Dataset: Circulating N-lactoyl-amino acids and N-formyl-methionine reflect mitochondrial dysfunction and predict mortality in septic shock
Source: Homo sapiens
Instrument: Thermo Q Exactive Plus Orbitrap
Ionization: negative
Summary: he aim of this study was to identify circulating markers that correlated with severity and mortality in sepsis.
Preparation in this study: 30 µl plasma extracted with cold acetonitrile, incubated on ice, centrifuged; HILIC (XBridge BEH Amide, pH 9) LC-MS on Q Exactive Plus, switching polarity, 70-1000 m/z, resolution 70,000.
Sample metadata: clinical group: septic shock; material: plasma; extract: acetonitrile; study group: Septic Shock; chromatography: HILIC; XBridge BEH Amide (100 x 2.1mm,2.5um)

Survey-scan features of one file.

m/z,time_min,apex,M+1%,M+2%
340.125,4.58,2.9e5,-,-
192.034,4.58,2.2e5,-,-
172.062,4.58,2.2e5,-,-
247.063,4.58,2.1e5,-,-
324.094,4.58,2.0e5,-,-
315.063,4.58,1.2e5,-,-
322.040,4.58,1.1e5,-,-
310.065,4.58,1.0e5,-,-
383.167,4.58,9.0e4,-,-
339.141,4.58,7.1e4,-,-
282.120,4.58,5.5e4,-,-
265.056,4.58,5.4e4,-,-
535.170,4.58,4.5e4,-,-
371.149,4.60,6.0e5,17,-
132.997,4.60,3.8e5,-,-
259.013,4.60,3.0e5,-,-
152.007,4.60,8.2e4,-,-
302.661,4.60,7.4e4,-,-
350.969,4.60,4.7e4,-,-
255.088,4.62,7.9e5,-,-
171.041,4.62,6.1e5,-,-
369.134,4.62,5.5e5,20,-
412.039,4.62,5.2e5,15,-
147.066,4.62,4.3e5,-,-
434.021,4.62,4.0e5,18,-
157.025,4.62,3.4e5,-,-
113.036,4.62,2.3e5,-,-
437.034,4.62,2.1e5,-,-
211.001,4.62,1.9e5,-,-
410.060,4.62,1.5e5,-,-
430.005,4.62,1.4e5,-,-
319.021,4.62,1.3e5,-,-
212.002,4.62,1.3e5,-,-
113.061,4.62,1.3e5,-,-
316.052,4.62,1.2e5,-,-
125.900,4.62,8.7e4,-,-
811.046,4.62,7.9e4,-,-
124.023,4.62,7.4e4,-,-
132.030,4.62,6.9e4,-,-
451.987,4.62,6.9e4,-,-
393.045,4.62,6.7e4,-,-
298.097,4.62,6.4e4,-,-
195.034,4.62,6.3e4,-,-
326.073,4.62,5.4e4,-,-
127.051,4.62,5.4e4,-,-
119.031,4.62,5.3e4,-,-
432.001,4.62,5.2e4,-,-
516.024,4.62,5.2e4,-,-
103.004,4.64,8.0e5,-,-
416.011,4.64,6.4e5,15,7
539.139,4.64,4.8e5,26,-
326.125,4.64,4.2e5,17,-
199.084,4.64,2.3e5,-,-
534.167,4.64,1.7e5,-,-
368.049,4.64,1.6e5,-,-
511.107,4.64,1.6e5,-,-
332.145,4.64,1.3e5,-,-
196.058,4.64,1.3e5,-,-
123.056,4.64,1.1e5,-,-
339.110,4.64,1.0e5,-,-
217.119,4.64,8.1e4,-,-
266.580,4.64,7.7e4,-,-
187.109,4.64,7.1e4,-,-
244.032,4.64,6.6e4,-,-
225.055,4.64,6.4e4,-,-
168.012,4.64,5.4e4,-,-
163.008,4.64,5.3e4,-,-
325.076,4.64,5.3e4,-,-
365.135,4.64,4.9e4,-,-
250.075,4.64,4.6e4,-,-
110.007,4.64,4.0e4,-,-
99.007,4.66,3.4e5,-,-
202.109,4.66,3.2e5,-,-
198.114,4.66,2.9e5,-,-
154.062,4.66,2.7e5,-,-
94.981,4.66,2.5e5,-,-
331.071,4.66,2.4e5,-,-
283.030,4.66,2.3e5,-,-
141.067,4.66,2.2e5,-,-
114.936,4.66,1.2e5,-,-
334.127,4.66,1.2e5,-,-
299.099,4.66,1.0e5,-,-
498.014,4.66,9.0e4,-,-
178.072,4.66,7.9e4,-,-
173.082,4.66,7.6e4,-,-
282.033,4.66,6.2e4,-,-
210.077,4.66,5.7e4,-,-
291.109,4.66,5.7e4,-,-
145.062,4.66,5.2e4,-,-
76.970,4.66,4.0e4,-,-
100.986,4.68,8.7e4,-,-
201.113,4.68,8.5e4,-,-
361.081,4.68,7.2e4,-,-
164.978,4.68,5.5e4,-,-
182.989,4.68,4.4e4,-,-
204.014,4.70,6.8e5,-,-
209.057,4.70,4.9e5,10,-
266.014,4.70,1.7e5,-,-
286.017,4.70,1.2e5,-,-
599.050,4.70,1.0e5,-,-
346.038,4.70,6.9e4,-,-
122.025,4.70,6.9e4,-,-
225.088,4.70,6.6e4,-,-
490.073,4.70,5.0e4,-,-
112.015,4.72,2.4e5,-,-
226.058,4.72,2.2e5,-,-
577.068,4.72,2.0e5,23,-
504.132,4.72,1.4e5,-,-
142.087,4.72,1.4e5,-,-
469.056,4.72,1.3e5,-,-
409.035,4.72,1.0e5,-,-
199.098,4.72,8.5e4,-,-
349.051,4.72,4.9e4,-,-
533.078,4.72,4.0e4,-,-
311.666,4.74,3.9e5,36,-
111.031,4.74,3.4e5,-,-
182.116,4.74,2.2e5,-,-
403.122,4.74,1.4e5,-,-
436.152,4.74,1.2e5,-,-
267.010,4.74,8.5e4,-,-
125.900,4.74,7.9e4,-,-
90.010,4.74,7.1e4,-,-
272.062,4.74,6.0e4,-,-
356.029,4.74,5.2e4,-,-
189.077,4.74,5.1e4,-,-
354.104,4.74,4.3e4,-,-
468.171,4.76,8.7e5,18,-
365.071,4.76,8.4e5,8,-
222.135,4.76,7.9e5,11,-
592.074,4.76,7.4e5,20,-
171.041,4.76,5.1e5,-,-
214.102,4.76,3.4e5,-,-
356.099,4.76,2.6e5,17,-
403.027,4.76,2.5e5,-,-
673.193,4.76,2.4e5,-,-
322.065,4.76,2.1e5,-,-
166.003,4.76,1.5e5,-,-
343.187,4.76,1.3e5,-,-
211.001,4.76,1.3e5,-,-
305.039,4.76,1.2e5,-,-
107.050,4.76,1.0e5,-,-
327.065,4.76,9.2e4,-,-
281.957,4.76,6.4e4,-,-
106.044,4.76,5.3e4,-,-
199.072,4.76,4.3e4,-,-
385.088,4.78,8.1e5,15,-
101.025,4.78,8.0e5,-,-
262.070,4.78,5.8e5,12,-
111.031,4.78,4.3e5,-,-
112.015,4.78,4.2e5,-,-
339.056,4.78,3.4e5,-,-
383.122,4.78,3.2e5,-,-
140.023,4.78,2.2e5,-,-
163.040,4.78,2.1e5,-,-
466.205,4.78,2.0e5,-,-
590.109,4.78,1.8e5,-,-
119.050,4.78,1.0e5,-,-
93.035,4.78,8.9e4,-,-
401.062,4.78,7.7e4,-,-
157.050,4.78,7.2e4,-,-
238.025,4.78,6.0e4,-,-
396.119,4.78,6.0e4,-,-
405.104,4.78,5.4e4,-,-
207.051,4.78,5.1e4,-,-
166.013,4.78,5.0e4,-,-
124.040,4.78,4.6e4,-,-
331.082,4.78,4.3e4,-,-
299.968,4.78,4.0e4,-,-
360.130,4.80,9.1e5,19,-
217.083,4.80,7.0e5,9,-
75.009,4.80,6.3e5,-,-
122.000,4.80,3.1e5,-,-
324.073,4.80,2.0e5,-,-
166.029,4.80,9.8e4,-,-
541.265,4.80,9.1e4,44,-
277.074,4.80,8.4e4,-,-
338.060,4.80,7.9e4,-,-
612.227,4.80,7.8e4,-,-
136.040,4.80,6.0e4,-,-
405.138,4.80,5.3e4,-,-
135.971,4.80,5.0e4,-,-
278.043,4.80,4.6e4,-,-
158.939,4.80,4.5e4,-,-
264.035,4.82,5.0e5,9,-
181.951,4.82,3.4e5,-,-
239.991,4.82,2.6e5,-,-
736.131,4.82,2.3e5,-,-
165.023,4.82,2.3e5,-,-
338.088,4.82,1.7e5,-,-
488.160,4.82,1.7e5,-,-
307.084,4.82,1.3e5,-,-
202.049,4.82,1.2e5,-,-
114.936,4.82,1.2e5,-,-
410.147,4.82,1.0e5,-,-
332.080,4.82,9.6e4,-,-
171.066,4.82,8.1e4,-,-
215.078,4.82,8.1e4,-,-
467.091,4.82,7.8e4,-,-
379.069,4.82,6.8e4,-,-
125.024,4.82,6.1e4,-,-
